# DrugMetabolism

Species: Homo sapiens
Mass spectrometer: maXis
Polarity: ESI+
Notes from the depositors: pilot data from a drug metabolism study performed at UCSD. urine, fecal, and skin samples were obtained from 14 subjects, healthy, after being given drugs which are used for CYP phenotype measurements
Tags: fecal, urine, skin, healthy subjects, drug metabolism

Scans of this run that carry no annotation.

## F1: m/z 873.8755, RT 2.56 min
{"mz_values": [107.9654, 132.9859, 186.0728, 200.0673, 213.0971, 225.0380, 295.1502, 337.1513, 337.1819, 369.2027, 373.1398, 412.8189, 413.1480, 430.1559, 442.8785, 456.1293, 516.1975, 527.2673, 564.7623, 576.2043, 583.2373, 625.7725, 674.3495, 680.1566, 698.8168, 709.0095, 730.7977, 741.1826, 749.9178, 786.7789, 786.9145, 816.0831, 821.3501, 851.8691, 860.1793, 873.8815], "intensity_values": [93, 88, 86, 78, 138, 102, 100, 143, 90, 140, 71, 71, 76, 76, 74, 109, 74, 212, 76, 100, 78, 76, 233, 100, 78, 109, 97, 76, 97, 74, 74, 88, 83, 86, 76, 999]}

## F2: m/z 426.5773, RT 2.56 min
{"mz_values": [101.1067, 110.0688, 120.0788, 121.0834, 129.1002, 130.1039, 167.1120, 202.1162, 212.1165, 226.1581, 227.1111, 229.1220, 257.1443, 267.1464, 284.0014, 285.1360, 286.1303, 296.1503, 315.1989, 327.2068, 330.9860, 346.9878, 350.2312, 351.2243, 366.8664, 369.1756, 372.2353, 375.2331, 393.8832, 400.7598, 414.1827, 415.1952, 424.2623], "intensity_values": [188, 487, 895, 175, 370, 221, 272, 448, 597, 214, 175, 182, 402, 435, 246, 376, 344, 311, 260, 175, 234, 266, 999, 195, 162, 214, 169, 363, 253, 175, 331, 195, 279]}

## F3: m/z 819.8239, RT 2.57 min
{"mz_values": [80.9445, 128.0683, 158.0839, 238.0821, 364.9663, 406.4218, 445.1524, 445.2573, 465.1419, 531.1078, 614.8939, 631.2235, 636.1855, 644.0158, 664.0968, 675.0846, 677.7972, 678.2865, 689.1304, 699.9138, 717.9299, 721.0326, 724.8870, 730.7753, 735.1696, 741.3277, 756.3293, 763.3167, 770.8393, 771.3216, 771.8416, 774.8829, 780.3337, 811.3342, 817.7757, 819.8196], "intensity_values": [127, 158, 140, 131, 122, 158, 145, 217, 118, 118, 208, 127, 154, 240, 131, 136, 280, 113, 136, 127, 185, 154, 108, 136, 127, 113, 181, 163, 538, 212, 185, 122, 145, 154, 176, 999]}

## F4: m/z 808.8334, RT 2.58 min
{"mz_values": [175.1177, 214.0843, 256.0937, 274.1822, 286.1249, 320.1194, 331.2456, 382.1758, 443.1569, 445.2572, 481.1764, 499.1901, 524.8007, 536.1295, 574.3063, 575.3011, 611.4351, 632.9848, 645.3357, 646.3376, 647.1829, 658.3105, 667.3042, 692.7393, 712.1881, 724.8059, 758.4158, 759.8513, 760.3396, 761.2584, 761.3160, 762.2468, 763.2824, 798.0882, 806.9739, 808.8334], "intensity_values": [45, 76, 64, 49, 46, 36, 38, 50, 39, 76, 40, 72, 39, 44, 63, 37, 43, 55, 185, 43, 63, 36, 39, 42, 42, 48, 173, 110, 50, 42, 40, 37, 35, 48, 60, 999]}

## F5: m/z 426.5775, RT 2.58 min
{"mz_values": [110.0721, 120.0769, 138.0708, 205.9651, 209.0964, 221.1551, 224.0897, 226.1732, 227.1118, 231.1756, 249.1328, 252.1118, 257.1349, 260.1435, 267.1505, 276.1436, 285.1359, 290.1397, 299.0520, 300.6920, 313.9646, 330.9787, 341.2143, 345.0829, 350.2243, 350.7275, 373.2466, 375.2401, 376.2269, 380.1957, 388.0228, 394.0390, 414.1995], "intensity_values": [535, 528, 359, 296, 190, 211, 267, 218, 345, 253, 190, 225, 471, 204, 324, 225, 710, 232, 183, 176, 232, 204, 253, 281, 197, 746, 232, 211, 183, 190, 310, 267, 999]}

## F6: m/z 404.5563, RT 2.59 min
{"mz_values": [86.0963, 110.0712, 130.0628, 158.0915, 159.0911, 166.0616, 170.0589, 173.1274, 175.1188, 201.1259, 201.1475, 234.1249, 245.1667, 251.1486, 252.1552, 271.1750, 288.2036, 289.2072, 296.1501, 304.1553, 313.6691, 314.6910, 316.1331, 318.1488, 324.1440, 326.6694, 327.6555, 339.6770, 348.6755, 361.1889, 392.2025, 398.8899, 399.2198, 401.2863, 402.2908], "intensity_values": [654, 97, 100, 115, 176, 455, 200, 473, 557, 269, 188, 299, 144, 855, 207, 201, 999, 122, 165, 119, 116, 126, 93, 128, 155, 121, 107, 128, 174, 166, 83, 202, 129, 789, 167]}

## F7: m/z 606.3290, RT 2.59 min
{"mz_values": [82.0526, 129.0673, 160.0922, 166.0599, 170.0575, 175.1196, 179.1367, 185.1268, 202.1238, 223.1543, 224.1579, 225.8372, 228.1003, 234.1212, 251.1493, 252.1572, 271.1730, 271.8623, 296.1490, 320.8307, 324.1483, 362.0900, 386.1510, 414.2291, 427.2263, 438.2281, 464.7346, 472.9452, 479.0260, 504.1108, 542.3216, 544.9433, 549.7839, 550.2891, 559.3497, 606.3295], "intensity_values": [28, 42, 37, 172, 49, 54, 30, 34, 30, 57, 26, 32, 29, 89, 249, 66, 66, 31, 109, 26, 54, 33, 35, 34, 27, 42, 31, 49, 26, 30, 26, 26, 122, 91, 36, 999]}

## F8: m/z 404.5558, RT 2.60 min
{"mz_values": [86.0955, 87.0993, 110.0707, 130.0658, 156.1133, 158.0911, 159.0769, 159.0906, 166.0601, 173.1266, 174.1288, 175.1170, 176.1189, 201.1210, 201.1441, 223.1547, 234.1233, 245.1636, 251.1504, 252.1518, 271.1801, 288.2025, 289.2086, 313.1563, 324.1433, 325.1534, 339.6707, 340.1760, 353.6712, 360.8604, 362.6702, 383.1931, 392.8881, 398.8887, 401.2880, 402.2939], "intensity_values": [519, 60, 103, 160, 66, 59, 75, 102, 304, 371, 68, 381, 89, 125, 118, 104, 82, 101, 489, 84, 137, 999, 170, 61, 126, 61, 84, 73, 70, 148, 113, 62, 151, 75, 554, 95]}

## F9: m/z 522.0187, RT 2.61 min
{"mz_values": [86.0948, 110.0710, 138.0594, 155.0790, 167.0881, 173.0895, 173.1275, 174.1279, 175.1193, 195.0878, 197.1313, 201.1226, 202.1262, 243.0973, 252.1111, 272.1577, 301.0688, 315.1455, 319.1254, 355.1279, 356.9557, 369.6925, 416.1999, 418.7248, 450.2708, 473.2580, 500.2678], "intensity_values": [232, 133, 57, 92, 64, 148, 999, 189, 52, 51, 80, 314, 152, 53, 59, 59, 56, 56, 56, 73, 52, 55, 53, 75, 52, 53, 59]}

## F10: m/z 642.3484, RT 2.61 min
{"mz_values": [143.0798, 199.1017, 201.1212, 229.1277, 258.1537, 297.1819, 298.1862, 314.0777, 318.1266, 342.1467, 343.1931, 380.0959, 393.0493, 442.2186, 497.9596, 545.1225, 562.2916, 570.6382, 570.9733, 601.8318, 614.0125, 626.2718, 627.2855, 629.3287, 632.3414, 637.6075, 638.0858, 639.3022], "intensity_values": [634, 634, 344, 666, 430, 365, 494, 376, 354, 398, 365, 344, 462, 516, 344, 430, 354, 387, 376, 451, 354, 430, 376, 387, 999, 730, 462, 741]}

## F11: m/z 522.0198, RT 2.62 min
{"mz_values": [86.0954, 128.1071, 173.0917, 173.1274, 174.1335, 175.1170, 183.1107, 191.0489, 201.0900, 201.1205, 202.1235, 213.0869, 252.1076, 272.1578, 273.1619, 337.1940, 365.1965, 368.6547, 368.6946, 417.1922, 425.2148, 480.2360, 483.9108, 486.5788, 487.2350, 500.2652, 505.2605], "intensity_values": [140, 33, 127, 999, 59, 97, 50, 31, 90, 263, 59, 50, 51, 35, 62, 56, 35, 30, 31, 32, 43, 35, 33, 39, 34, 61, 65]}

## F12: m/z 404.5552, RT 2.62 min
{"mz_values": [86.0962, 130.0629, 131.0788, 155.1148, 158.0951, 159.0889, 165.0724, 166.0616, 173.1268, 175.1183, 176.1260, 181.0656, 190.0921, 201.1477, 205.1098, 224.1570, 228.1741, 234.1255, 251.1484, 260.1312, 261.1281, 271.1746, 271.9473, 275.1465, 288.2019, 289.2084, 296.1473, 305.1542, 324.1379, 325.1492, 327.1569, 360.8670, 383.1874, 384.2548, 401.2837, 402.2929], "intensity_values": [509, 236, 132, 262, 177, 180, 214, 791, 304, 647, 144, 132, 222, 476, 118, 135, 186, 228, 999, 149, 149, 369, 124, 158, 777, 411, 135, 121, 158, 124, 124, 152, 220, 138, 706, 205]}

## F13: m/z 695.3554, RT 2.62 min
{"mz_values": [90.9740, 173.1293, 239.0899, 250.0476, 305.2038, 352.1259, 367.1765, 382.1299, 383.2102, 391.1973, 440.9188, 475.1318, 486.2456, 519.2242, 524.5934, 543.9556, 546.2731, 565.2758, 595.2814, 616.6404, 625.2670, 628.6608, 629.0110, 629.3149, 642.8190, 646.7405, 676.2648, 680.3213, 689.0200, 695.3505], "intensity_values": [117, 312, 95, 170, 156, 117, 114, 92, 98, 117, 92, 142, 126, 106, 109, 114, 95, 137, 112, 92, 98, 120, 126, 215, 139, 112, 92, 134, 123, 999]}

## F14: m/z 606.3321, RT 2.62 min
{"mz_values": [149.0121, 166.0596, 226.9560, 234.1208, 235.1257, 250.1662, 251.1506, 254.1324, 287.1493, 296.1498, 299.1448, 300.0591, 301.1128, 352.9266, 358.1441, 360.9948, 364.9855, 365.0794, 372.1798, 403.1604, 406.2097, 418.1721, 438.2260, 448.9380, 454.0391, 464.1851, 472.2761, 488.8018, 530.0238, 549.7902, 563.6791, 566.2784, 585.0927, 586.1269, 592.3065, 606.3348], "intensity_values": [131, 202, 169, 291, 145, 155, 169, 131, 145, 122, 122, 206, 267, 164, 141, 150, 141, 192, 122, 131, 113, 127, 230, 131, 127, 155, 131, 141, 113, 352, 141, 192, 150, 150, 160, 999]}

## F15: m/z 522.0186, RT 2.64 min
{"mz_values": [86.0965, 90.9744, 110.0699, 120.0789, 141.0184, 143.1172, 159.0769, 173.0902, 173.1280, 175.1133, 201.0920, 201.1200, 223.1581, 232.8560, 308.1719, 312.1801, 336.0713, 337.0594, 337.2019, 349.8089, 357.1628, 365.1945, 377.9555, 419.1666, 422.9490, 461.2623, 468.1990, 481.1438, 486.2433, 500.5168, 519.5387], "intensity_values": [186, 92, 220, 86, 131, 110, 89, 92, 999, 89, 385, 385, 110, 89, 95, 95, 98, 98, 113, 116, 82, 275, 107, 95, 95, 156, 86, 95, 101, 223, 122]}

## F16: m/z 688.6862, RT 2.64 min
{"mz_values": [156.0838, 213.0871, 240.1005, 259.1749, 310.1346, 382.1711, 408.2333, 415.1912, 419.2368, 425.0786, 443.1945, 468.0571, 471.4034, 592.2974, 592.9233, 602.4395, 605.7957, 606.2963, 628.3302, 647.9979, 655.8165, 677.4851, 685.3640, 685.8492, 686.2022, 686.3516, 686.5444, 688.6887], "intensity_values": [443, 354, 297, 247, 474, 417, 247, 272, 487, 253, 253, 304, 272, 474, 247, 323, 297, 614, 601, 253, 449, 335, 575, 575, 582, 247, 468, 999]}

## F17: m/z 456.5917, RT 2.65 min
{"mz_values": [81.0427, 86.0943, 87.0901, 99.0533, 110.0723, 117.0649, 141.1020, 145.0585, 157.1337, 169.0964, 185.0885, 185.1307, 187.1295, 224.1006, 228.1407, 237.1362, 239.0820, 265.1540, 268.1164, 280.1609, 284.1649, 285.1560, 308.2125, 322.1932, 364.7272, 395.9894, 396.2235, 397.0083, 401.9596, 408.2386, 408.9071, 421.2581, 423.3340, 450.2596, 452.4892, 454.2572], "intensity_values": [37, 58, 33, 99, 51, 140, 43, 161, 62, 77, 43, 43, 54, 46, 30, 54, 74, 40, 38, 49, 32, 54, 32, 59, 36, 32, 68, 38, 36, 999, 136, 63, 29, 62, 33, 46]}

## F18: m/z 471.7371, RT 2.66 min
{"mz_values": [86.0956, 110.0714, 132.1005, 159.0911, 169.0775, 171.1040, 173.1380, 201.1278, 236.9610, 245.1836, 278.1378, 296.1501, 324.1461, 325.1458, 332.2248, 340.1552, 340.6517, 341.1425, 349.1750, 349.6529, 353.1612, 361.1550, 368.9125, 383.1991, 386.1566, 390.9964, 395.6960, 397.1819, 397.6894, 403.1612, 435.1730, 438.4426, 438.7146, 453.1897, 454.2345, 468.9030], "intensity_values": [999, 51, 820, 73, 69, 42, 49, 43, 41, 115, 39, 74, 191, 81, 38, 45, 74, 68, 40, 46, 38, 37, 37, 50, 61, 39, 46, 101, 39, 53, 72, 43, 55, 95, 39, 51]}

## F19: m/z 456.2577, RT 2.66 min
{"mz_values": [99.0509, 110.0826, 117.0653, 141.0974, 145.0602, 169.0931, 185.1038, 196.1031, 209.1395, 237.1246, 237.1413, 239.0888, 255.1476, 263.1292, 263.1500, 264.1426, 269.0747, 287.1510, 299.1698, 309.1827, 310.1631, 314.9716, 322.1920, 329.1901, 350.1747, 351.1713, 353.1153, 353.8380, 356.2053, 364.7158, 396.2299, 408.2404, 408.9107, 414.7595, 421.2513], "intensity_values": [92, 105, 300, 158, 190, 271, 127, 105, 134, 90, 90, 155, 95, 87, 121, 161, 124, 103, 113, 124, 97, 100, 108, 103, 140, 134, 129, 92, 95, 103, 179, 999, 277, 137, 161]}

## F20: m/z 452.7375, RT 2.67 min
{"mz_values": [117.0649, 120.0800, 126.0549, 157.1035, 169.0984, 171.8616, 186.1201, 195.1065, 198.1300, 237.1377, 254.1602, 263.1398, 264.1420, 269.1530, 274.1595, 280.1624, 299.1759, 312.6701, 313.1815, 321.6668, 323.6628, 326.7375, 338.9886, 350.1669, 356.7023, 361.1859, 362.4393, 363.2188, 368.2305, 370.1625, 370.7039, 373.0279, 380.2336, 408.2402, 443.7353, 452.7372], "intensity_values": [42, 50, 38, 37, 54, 35, 34, 37, 45, 111, 112, 999, 114, 39, 42, 46, 51, 52, 78, 61, 37, 38, 37, 77, 42, 62, 48, 87, 43, 42, 38, 39, 81, 181, 44, 126]}

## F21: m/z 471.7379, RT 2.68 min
{"mz_values": [86.0957, 87.0981, 110.0703, 132.1010, 138.0645, 170.0589, 173.1314, 201.1221, 226.0977, 245.1835, 246.1060, 246.1858, 296.1484, 297.1575, 324.1462, 325.1538, 383.6870, 390.9478, 392.6815, 393.2011, 397.1828, 397.6899, 413.8980, 435.1801, 448.6893, 453.1872, 463.2237, 464.2363], "intensity_values": [999, 150, 104, 731, 42, 84, 63, 50, 41, 260, 48, 66, 155, 57, 151, 56, 77, 40, 45, 36, 37, 55, 47, 107, 38, 46, 40, 36]}

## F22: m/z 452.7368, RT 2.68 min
{"mz_values": [120.0825, 155.0827, 157.0933, 169.0967, 176.1121, 177.1049, 185.0942, 186.1235, 237.1283, 251.0663, 263.1386, 264.1378, 282.1831, 320.1259, 321.6676, 322.1795, 347.1878, 350.1710, 356.1991, 361.1978, 370.1939, 370.7081, 371.2029, 372.2136, 408.2376, 409.2384, 410.7533, 416.2322, 429.7434, 435.3326, 443.7309, 444.2217, 452.7399], "intensity_values": [82, 51, 26, 36, 47, 24, 47, 37, 44, 28, 999, 136, 24, 37, 120, 39, 58, 125, 25, 59, 91, 77, 40, 34, 70, 28, 25, 37, 29, 29, 71, 46, 70]}

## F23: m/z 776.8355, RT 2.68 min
{"mz_values": [175.1175, 184.0657, 230.0766, 231.0643, 244.0889, 246.1568, 247.1587, 274.0845, 333.1883, 334.1862, 350.1203, 382.1610, 480.0052, 480.2044, 480.2579, 481.2623, 497.1943, 566.2245, 597.0273, 611.2259, 612.2534, 627.3266, 660.2446, 684.3491, 684.7973, 685.3491, 687.3589, 693.8328, 702.1679, 729.0080, 740.2820, 741.2145, 741.2627, 764.8466, 768.8348, 776.8447], "intensity_values": [239, 212, 417, 178, 168, 659, 209, 178, 854, 377, 168, 178, 205, 222, 999, 299, 400, 198, 165, 198, 165, 414, 158, 511, 172, 232, 155, 151, 188, 151, 367, 242, 172, 148, 444, 649]}

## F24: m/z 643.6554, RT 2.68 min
{"mz_values": [173.1288, 174.1291, 175.1136, 178.1358, 200.0717, 201.1238, 202.1316, 223.1548, 226.1290, 272.1642, 314.1624, 322.1994, 337.2002, 373.2256, 381.1115, 401.2049, 405.0434, 481.8582, 530.7933, 561.2784, 580.2584, 582.9348, 593.2992, 614.6344, 625.3068, 625.8373, 626.3106, 633.7211, 637.6456, 640.9963, 643.6512], "intensity_values": [999, 106, 90, 99, 82, 664, 167, 87, 97, 146, 101, 245, 153, 94, 97, 276, 99, 85, 90, 113, 170, 90, 122, 160, 125, 132, 148, 167, 99, 99, 558]}

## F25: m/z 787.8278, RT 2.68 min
{"mz_values": [175.1209, 296.1407, 301.1183, 339.1389, 352.1720, 421.2137, 460.2165, 470.9985, 475.2235, 475.7172, 498.1802, 501.6780, 518.1807, 519.1767, 520.1744, 562.9512, 564.3375, 571.2110, 612.3139, 633.2197, 645.7556, 651.0812, 655.0809, 666.4405, 676.6183, 703.1781, 720.9457, 721.3613, 726.9064, 732.3752, 773.3624, 776.8264, 779.8233, 780.3075, 783.8648, 787.8273], "intensity_values": [45, 30, 26, 30, 36, 35, 33, 27, 33, 60, 29, 33, 34, 45, 43, 39, 48, 37, 39, 43, 36, 30, 45, 32, 27, 32, 40, 50, 28, 39, 36, 100, 36, 31, 34, 999]}

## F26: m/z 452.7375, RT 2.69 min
{"mz_values": [120.0782, 157.0980, 157.1356, 167.0765, 172.0753, 191.1203, 218.1154, 237.1343, 263.1390, 264.1405, 265.1500, 274.1559, 291.9996, 312.6704, 313.1791, 350.1760, 351.1836, 356.2032, 359.1774, 361.1945, 370.1973, 371.2025, 399.1985, 408.2529, 421.1249, 435.3300, 443.7317, 444.2480, 450.2491, 452.7375], "intensity_values": [47, 33, 31, 25, 27, 33, 33, 61, 999, 114, 41, 27, 25, 48, 39, 53, 27, 45, 29, 35, 97, 31, 33, 59, 25, 28, 63, 34, 36, 314]}

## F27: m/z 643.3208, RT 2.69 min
{"mz_values": [86.0926, 87.0535, 102.0581, 110.0696, 173.1278, 178.0571, 201.1210, 217.0836, 257.1255, 262.9908, 296.1249, 401.0519, 401.1927, 458.2263, 482.1874, 494.2518, 509.2727, 517.2305, 525.2501, 543.8507, 561.2756, 570.2807, 580.2774, 588.8097, 602.0363, 604.5231, 618.2778, 625.3034, 638.6410, 641.8068, 643.3178], "intensity_values": [97, 97, 117, 159, 999, 95, 576, 122, 136, 178, 136, 145, 192, 97, 136, 111, 97, 114, 128, 106, 97, 131, 392, 134, 198, 97, 120, 97, 120, 111, 376]}

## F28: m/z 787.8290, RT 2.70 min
{"mz_values": [175.1152, 185.0643, 201.0948, 249.0489, 298.0314, 396.7729, 417.1549, 439.0278, 447.1989, 454.0570, 475.2182, 497.2228, 500.7434, 500.8468, 537.2916, 621.8607, 624.2031, 644.0068, 649.0068, 677.3580, 680.0562, 682.7611, 686.1766, 687.1279, 698.9151, 704.1835, 710.8414, 712.4239, 737.3735, 741.2696, 761.7903, 771.0721, 777.3105, 780.0862, 785.6624, 787.8249], "intensity_values": [147, 85, 69, 78, 85, 71, 73, 65, 89, 67, 91, 107, 89, 58, 73, 62, 98, 62, 58, 80, 60, 93, 93, 69, 69, 60, 60, 58, 100, 65, 58, 80, 80, 60, 82, 999]}

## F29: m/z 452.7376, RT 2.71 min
{"mz_values": [80.9474, 117.0630, 121.1004, 130.0622, 135.0020, 201.1540, 263.0575, 263.1383, 264.1431, 288.1500, 302.1273, 302.9640, 312.6690, 315.9486, 317.1231, 322.1729, 338.9212, 339.8231, 346.1339, 348.2008, 351.1865, 361.7026, 370.1959, 371.1936, 381.0427, 398.4913, 399.2076, 400.9514, 407.0063, 408.2300, 417.1597, 440.2301, 441.8643, 443.7317, 450.2622], "intensity_values": [75, 159, 79, 59, 70, 70, 84, 999, 209, 75, 86, 95, 66, 79, 57, 86, 82, 79, 114, 77, 54, 77, 59, 54, 61, 73, 54, 79, 73, 202, 59, 139, 127, 143, 125]}

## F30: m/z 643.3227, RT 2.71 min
{"mz_values": [140.0677, 173.1264, 174.0949, 187.1463, 197.1346, 201.0866, 201.1303, 202.0892, 215.1307, 260.1188, 272.1594, 273.1623, 286.8513, 359.7885, 388.8651, 393.1915, 397.7000, 405.2350, 431.2134, 491.0862, 561.2964, 581.0839, 598.9047, 602.0411, 606.3114, 606.9763, 609.3343, 613.2009, 622.3046, 622.3719, 624.1894, 637.9908, 638.2500, 640.2780, 640.3478, 641.3967], "intensity_values": [404, 987, 321, 369, 404, 309, 511, 285, 309, 523, 999, 345, 452, 392, 380, 714, 416, 404, 452, 333, 369, 285, 357, 571, 464, 309, 297, 285, 309, 285, 392, 440, 357, 321, 535, 404]}

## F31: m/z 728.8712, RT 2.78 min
{"mz_values": [102.0549, 175.1151, 227.1127, 256.0999, 289.1778, 357.1753, 372.1474, 403.1626, 440.2189, 442.0757, 451.2865, 466.8834, 501.2853, 504.9162, 511.3032, 514.3145, 597.3187, 599.9553, 606.7946, 634.5383, 641.2943, 652.0717, 682.9442, 698.5519, 701.1678, 703.4009, 710.3720, 711.3672, 717.1110, 719.8729, 720.7871, 727.1339, 728.8748], "intensity_values": [127, 121, 103, 197, 103, 170, 97, 106, 115, 103, 100, 109, 176, 109, 106, 142, 100, 127, 118, 106, 115, 130, 109, 148, 200, 127, 112, 133, 97, 173, 139, 106, 999]}

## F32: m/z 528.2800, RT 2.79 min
{"mz_values": [86.0617, 86.0952, 87.0989, 132.1016, 133.1065, 151.0733, 166.0630, 173.1283, 178.1317, 199.0738, 201.1231, 223.1647, 234.1203, 241.0681, 245.1838, 246.1878, 251.1490, 252.1523, 340.1768, 355.1917, 397.1836, 397.6918, 406.1937, 406.6895, 408.9617, 437.2314, 439.7310, 440.2313, 453.1847, 453.7290, 454.2218, 462.6706, 463.1859, 463.2360, 481.1820, 528.2856], "intensity_values": [43, 999, 45, 613, 57, 40, 64, 145, 43, 39, 160, 42, 54, 40, 162, 44, 333, 45, 38, 39, 66, 120, 83, 86, 39, 84, 65, 67, 72, 171, 87, 42, 45, 54, 51, 160]}

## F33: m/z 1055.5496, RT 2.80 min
{"mz_values": [223.1651, 234.1206, 246.9857, 251.1522, 252.1530, 337.1068, 346.9424, 363.0900, 416.9899, 437.2245, 479.9453, 506.9001, 543.2089, 597.2892, 627.1910, 674.8476, 675.3236, 706.3308, 706.9008, 743.1212, 793.3763, 813.3259, 816.0771, 852.8292, 855.8799, 879.4508, 906.4971, 942.2599, 942.4796, 954.9641, 959.0699, 965.4571, 970.4478, 986.1213, 987.6785, 1055.5608], "intensity_values": [122, 66, 66, 162, 66, 86, 61, 71, 93, 59, 59, 61, 95, 51, 51, 59, 51, 59, 61, 54, 66, 61, 56, 61, 78, 81, 98, 56, 59, 61, 51, 95, 59, 93, 69, 999]}

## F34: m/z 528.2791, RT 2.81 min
{"mz_values": [86.0956, 87.0985, 131.0775, 132.1011, 133.1044, 166.0603, 187.1287, 201.1218, 234.1199, 245.1861, 246.1832, 247.1577, 251.1502, 254.1502, 284.1925, 324.1508, 332.2169, 350.1551, 355.1182, 393.2020, 397.1861, 397.6821, 406.1879, 406.6874, 435.1831, 439.7237, 444.7158, 453.7248, 455.2329, 463.2357, 479.8131, 491.2762, 519.1759, 519.2758, 525.2490, 528.2753], "intensity_values": [999, 172, 48, 974, 121, 64, 54, 185, 80, 290, 87, 72, 311, 47, 50, 101, 55, 48, 50, 59, 133, 73, 172, 74, 88, 60, 94, 364, 50, 91, 51, 57, 53, 79, 51, 171]}

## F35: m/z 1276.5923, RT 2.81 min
{"mz_values": [129.0480, 175.1234, 187.1414, 215.1384, 316.1788, 343.1402, 344.1807, 430.2651, 457.2654, 471.1287, 524.2878, 665.2252, 761.2389, 835.9881, 958.4356, 1002.0129, 1032.1039, 1041.4633, 1047.9698, 1048.4746, 1048.9708, 1049.4689, 1049.9893, 1105.0052, 1143.1281, 1158.4967, 1169.5291, 1170.5311, 1171.5312, 1182.7367, 1267.5789, 1268.1062, 1269.0876, 1270.5718, 1272.6023, 1276.5930], "intensity_values": [51, 60, 54, 113, 52, 92, 169, 48, 185, 54, 129, 49, 52, 51, 70, 49, 56, 52, 51, 94, 81, 49, 60, 107, 64, 54, 119, 102, 65, 60, 81, 49, 59, 54, 49, 999]}

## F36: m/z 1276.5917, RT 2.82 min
{"mz_values": [215.1405, 315.0066, 325.0917, 344.1815, 345.1848, 366.1373, 457.2590, 545.1987, 638.3229, 657.2197, 725.4106, 813.3157, 901.4664, 909.2345, 928.4471, 938.9642, 964.3339, 1034.4586, 1045.9122, 1047.9739, 1048.4451, 1048.9354, 1049.4677, 1061.3350, 1086.7554, 1088.0408, 1099.2092, 1105.0492, 1122.8956, 1151.3533, 1169.5305, 1170.5143, 1171.5231, 1186.7578, 1228.1407, 1276.5859], "intensity_values": [55, 68, 66, 208, 55, 62, 97, 53, 59, 62, 64, 59, 53, 68, 49, 53, 72, 91, 55, 83, 83, 61, 161, 57, 87, 51, 66, 51, 68, 66, 223, 236, 68, 64, 57, 999]}

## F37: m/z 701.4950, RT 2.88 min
{"mz_values": [123.0407, 165.8520, 216.8975, 256.0958, 284.9639, 352.2526, 381.7215, 416.0860, 480.6986, 526.0726, 528.6082, 544.9558, 558.0157, 566.2408, 567.5367, 567.8861, 573.2366, 580.9063, 583.9118, 619.1158, 643.9421, 644.0096, 645.0170, 679.2022], "intensity_values": [90, 42, 56, 62, 56, 62, 50, 56, 58, 34, 78, 36, 48, 56, 78, 42, 60, 60, 48, 54, 34, 999, 126, 34]}

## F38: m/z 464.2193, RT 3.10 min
{"mz_values": [164.0719, 197.1126, 199.0746, 203.0675, 204.0796, 210.1112, 211.0858, 227.1227, 247.0506, 251.0558, 252.1176, 253.1968, 269.1314, 271.1273, 288.1215, 288.1595, 289.2261, 290.1628, 297.1225, 304.9951, 311.1443, 331.1732, 340.1678, 345.9485, 350.9321, 368.9628, 371.9588, 379.0242, 387.1748, 404.2053, 412.2864, 421.2068, 447.2394, 461.2938, 462.2763, 464.2181], "intensity_values": [22, 35, 23, 44, 41, 31, 25, 29, 23, 19, 40, 52, 33, 32, 21, 153, 46, 36, 364, 39, 35, 23, 33, 28, 37, 29, 20, 23, 21, 76, 30, 23, 54, 24, 30, 999]}

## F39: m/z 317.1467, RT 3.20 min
{"mz_values": [196.1669, 210.0757, 222.1116, 225.0981, 228.1007, 237.1061, 239.1167, 240.1076, 257.1099, 271.1456, 272.1144, 275.9167, 284.0313, 284.0826, 284.1189, 284.2332, 287.1340, 297.2526, 299.1428, 300.1403, 315.3208, 317.1465], "intensity_values": [99, 81, 70, 61, 77, 66, 97, 88, 47, 136, 52, 84, 41, 36, 102, 70, 59, 41, 999, 136, 90, 54]}

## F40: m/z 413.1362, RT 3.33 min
{"mz_values": [94.0132, 142.9376, 163.1483, 202.1319, 210.9850, 221.1516, 229.1619, 238.0897, 248.1232, 253.1930, 254.1928, 272.2091, 281.1957, 285.0930, 295.1412, 297.0041, 320.1250, 323.9606, 331.2074, 343.0732, 353.0377, 365.9500, 375.0159, 376.8325, 388.9371, 411.3089], "intensity_values": [38, 999, 44, 45, 46, 42, 30, 32, 44, 38, 44, 135, 53, 38, 80, 25, 45, 44, 25, 46, 28, 53, 46, 51, 69, 51]}
